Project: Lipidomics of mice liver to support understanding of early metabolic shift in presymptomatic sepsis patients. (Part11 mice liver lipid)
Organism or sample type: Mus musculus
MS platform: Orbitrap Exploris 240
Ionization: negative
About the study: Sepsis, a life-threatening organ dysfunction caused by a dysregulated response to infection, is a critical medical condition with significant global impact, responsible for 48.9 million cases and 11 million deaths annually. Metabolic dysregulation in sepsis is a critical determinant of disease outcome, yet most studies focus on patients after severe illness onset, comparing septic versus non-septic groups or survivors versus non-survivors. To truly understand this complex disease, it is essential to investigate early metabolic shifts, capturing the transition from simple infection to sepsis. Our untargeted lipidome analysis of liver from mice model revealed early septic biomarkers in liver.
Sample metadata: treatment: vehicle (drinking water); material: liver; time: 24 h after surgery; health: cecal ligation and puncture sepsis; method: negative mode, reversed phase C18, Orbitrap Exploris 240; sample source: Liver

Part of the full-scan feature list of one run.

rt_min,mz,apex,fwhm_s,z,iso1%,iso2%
6.11,709.481,9.9e4,18,-,-,-
6.11,937.523,9.5e4,12,-,-,-
6.12,387.097,4.7e5,5,1,29,22
6.12,859.535,3.9e5,7,1,62,-
6.12,876.575,3.7e5,8,1,50,-
6.12,989.210,3.2e5,5,1,62,-
6.12,1019.084,2.2e5,9,1,63,-
6.12,922.108,2.1e5,5,1,67,88
6.12,921.106,2.0e5,7,-,-,-
6.12,965.189,2.0e5,7,-,-,-
6.12,893.155,1.7e5,12,1,90,-
6.12,902.214,1.6e5,6,-,-,-
6.12,911.194,1.4e5,4,1,75,104
6.12,1105.142,1.4e5,8,1,57,-
6.12,1104.141,1.2e5,6,-,-,-
6.12,1001.093,1.2e5,9,-,-,-
6.12,226.966,1.1e5,17,-,-,-
6.12,299.044,1.0e5,4,-,-,-
6.12,896.153,8.5e4,11,-,-,-
6.12,321.904,7.8e4,15,-,-,-
6.13,225.025,4.2e5,7,-,-,-
6.13,919.183,4.1e5,7,1,85,-
6.13,973.099,2.1e5,5,-,-,-
6.13,931.133,1.6e5,8,1,88,-
6.13,939.155,1.5e5,8,1,67,67
6.13,1039.208,1.4e5,7,1,92,-
6.13,655.159,8.7e4,7,-,-,-
6.14,991.189,4.0e5,9,1,84,67
6.14,1016.086,3.3e5,8,1,89,96
6.14,991.105,1.4e5,9,-,-,-
6.14,576.863,1.1e5,10,-,-,-
6.14,202.073,8.9e4,7,-,-,-
6.14,963.134,8.3e4,5,-,-,-
6.14,418.894,7.8e4,8,-,-,-
6.16,1015.165,2.5e5,7,1,84,79
6.16,960.142,2.1e5,6,-,-,-
6.16,982.077,1.6e5,7,1,74,-
6.16,962.143,1.6e5,5,-,-,-
6.16,638.833,1.1e5,10,-,-,-
6.16,310.871,9.7e4,7,-,-,-
